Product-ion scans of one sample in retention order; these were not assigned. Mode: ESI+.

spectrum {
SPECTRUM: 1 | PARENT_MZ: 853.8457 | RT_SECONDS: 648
peak_mz,abundance
123.1173,1
239.2372,1
551.5039,15
552.5071,25
579.5351,21
580.5378,35
581.5415,1
608.5654,1
714.7159,2
780.7620,6
851.1165,1
853.8338,100
}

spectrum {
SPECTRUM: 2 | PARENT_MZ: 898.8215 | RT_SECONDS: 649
peak_mz,abundance
287.2386,3
313.2544,5
523.5156,7
549.5170,12
551.5410,100
552.5342,3
577.5565,47
597.5256,11
599.5361,7
611.5394,24
613.5507,5
614.6167,4
625.5483,30
627.5328,6
639.5521,20
641.5510,5
653.5465,7
816.7511,4
881.7939,73
}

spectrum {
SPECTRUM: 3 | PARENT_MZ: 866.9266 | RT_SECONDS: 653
peak_mz,abundance
253.2519,5
327.2894,2
565.5196,3
577.6894,4
579.5322,100
580.5409,23
580.9258,4
581.1172,8
581.2982,4
581.4742,11
581.6733,2
593.5501,3
864.0471,3
}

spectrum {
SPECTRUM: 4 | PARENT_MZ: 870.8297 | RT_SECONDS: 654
peak_mz,abundance
579.5333,3
580.5394,8
581.5406,21
582.5436,28
583.5469,19
601.5166,2
797.7953,1
870.8300,100
}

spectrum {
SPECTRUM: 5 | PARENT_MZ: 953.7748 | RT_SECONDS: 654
peak_mz,abundance
59.0616,1
601.5149,2
846.5483,1
868.7784,9
871.7711,100
872.7873,3
893.7306,1
953.7781,57
}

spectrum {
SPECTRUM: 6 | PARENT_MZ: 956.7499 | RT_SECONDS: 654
peak_mz,abundance
315.2684,5
317.2830,3
341.3048,4
343.2989,8
575.4991,3
577.5176,5
579.5336,34
605.5494,16
607.5629,27
627.5344,4
629.5486,5
633.5797,7
655.5633,100
657.5788,25
659.5968,4
683.5951,53
685.6089,4
871.7720,63
874.7795,3
921.8251,4
939.8343,62
}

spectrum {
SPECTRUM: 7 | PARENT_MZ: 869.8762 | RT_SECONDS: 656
peak_mz,abundance
579.5305,13
580.5373,55
581.5421,100
582.5449,80
796.7878,5
867.0206,3
}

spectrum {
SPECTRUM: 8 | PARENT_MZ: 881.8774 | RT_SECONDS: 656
peak_mz,abundance
551.5027,7
552.5068,11
579.5346,54
580.5384,100
593.5510,3
594.5546,8
607.5666,27
608.5699,60
742.7440,2
808.7865,8
879.0403,3
}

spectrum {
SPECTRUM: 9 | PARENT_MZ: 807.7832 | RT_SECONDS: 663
peak_mz,abundance
184.0698,3
185.0771,2
311.2933,2
521.4529,3
523.4838,7
523.5219,9
534.5244,5
536.5345,3
537.5241,12
537.5469,2
549.7792,2
550.4817,3
551.5393,68
551.5802,4
565.5483,33
623.4855,3
716.7440,3
725.5658,10
747.4310,2
790.7758,3
790.8066,16
807.7944,100
}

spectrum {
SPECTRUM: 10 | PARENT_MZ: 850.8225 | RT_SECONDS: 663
peak_mz,abundance
521.4951,2
523.5060,3
535.5159,1
537.5262,9
549.5222,23
551.5365,49
563.5370,25
565.5543,21
577.5499,99
578.5411,2
579.5635,11
591.5613,22
605.5559,3
799.6349,2
815.6597,3
833.7935,18
850.8148,100
}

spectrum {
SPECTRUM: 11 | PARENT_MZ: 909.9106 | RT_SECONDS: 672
peak_mz,abundance
551.5009,15
552.5065,25
579.5305,20
580.5381,35
607.5656,49
608.5681,100
635.5960,36
636.5991,89
664.6301,5
836.8252,10
}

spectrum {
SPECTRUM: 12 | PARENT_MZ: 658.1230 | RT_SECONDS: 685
peak_mz,abundance
123.1173,3
283.0127,1
310.0442,1
311.0435,2
459.2898,1
551.3173,1
593.3702,5
621.5887,3
622.0889,2
623.4258,2
641.4357,1
641.4689,1
656.0394,1
658.1293,100
}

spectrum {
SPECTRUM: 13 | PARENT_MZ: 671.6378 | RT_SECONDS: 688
peak_mz,abundance
123.1159,2
393.3011,3
393.3217,1
551.5050,5
573.4871,7
635.0827,1
635.1072,1
635.6027,2
669.4973,1
669.5289,1
671.6396,100
}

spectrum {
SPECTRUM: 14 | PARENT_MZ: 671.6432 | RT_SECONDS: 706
peak_mz,abundance
123.1173,2
301.1436,1
393.2951,4
551.5002,3
573.4827,4
611.2645,1
635.0996,3
635.6046,2
669.4966,1
669.9978,1
671.6417,100
}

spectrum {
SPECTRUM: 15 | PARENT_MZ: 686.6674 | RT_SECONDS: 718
peak_mz,abundance
113.1318,1
123.1167,2
149.0228,16
167.0333,4
205.0848,4
261.1486,1
279.1594,17
391.2842,48
392.2904,1
408.3096,1
635.3879,1
650.1210,2
650.6256,1
686.6651,100
}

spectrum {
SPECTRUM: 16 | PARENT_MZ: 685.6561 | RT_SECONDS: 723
peak_mz,abundance
123.1161,2
279.1577,1
391.2826,2
440.3812,1
468.4135,1
649.1167,3
649.6191,2
683.4707,1
685.6594,100
}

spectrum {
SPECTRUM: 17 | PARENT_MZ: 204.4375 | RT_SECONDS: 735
peak_mz,abundance
62.9304,5
85.9464,6
95.0859,4
102.9679,5
103.9550,15
109.9476,4
110.9553,5
123.0806,10
127.9560,67
131.9627,3
141.0920,2
144.0321,3
149.0228,24
151.0723,3
162.9677,5
163.9663,9
169.0857,17
169.1221,3
169.9657,100
186.9924,66
187.0958,11
187.9754,3
}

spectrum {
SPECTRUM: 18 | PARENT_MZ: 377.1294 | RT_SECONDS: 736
peak_mz,abundance
98.9753,7
99.0900,6
149.0218,11
160.9904,5
214.9557,4
217.0535,28
234.1461,3
235.0609,7
256.9639,100
261.0415,36
279.1529,3
293.2018,3
294.1757,4
294.2151,6
298.8955,4
316.9051,6
317.0196,14
321.0669,6
342.2935,4
342.3129,7
360.3189,4
377.1280,80
}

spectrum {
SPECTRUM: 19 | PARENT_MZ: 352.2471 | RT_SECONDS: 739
peak_mz,abundance
74.0979,100
88.1130,1
149.0231,1
279.0939,1
352.2490,49
}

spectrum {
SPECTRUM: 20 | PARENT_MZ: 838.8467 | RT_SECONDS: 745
peak_mz,abundance
341.3040,1
537.4908,1
551.4971,1
565.5007,2
565.5287,5
579.5324,1
652.5186,2
653.5497,25
654.5575,5
699.6713,10
700.1743,6
754.5737,2
761.5028,11
762.5099,2
773.5325,9
778.8332,1
779.2809,1
779.6193,1
782.7777,1
791.5528,5
803.5959,1
838.8561,100
}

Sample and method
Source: Mus musculus
Treatment: adipocyte conditioned medium, BSA
Genotype: RAGE knockout
Method: QTOF positive mode
Material: macrophages
Dataset: Metabolomics Workbench ST000684 - GNPS - Effect of fatty acids on macrophage (wild type versus knockout) lipid levels
MassIVE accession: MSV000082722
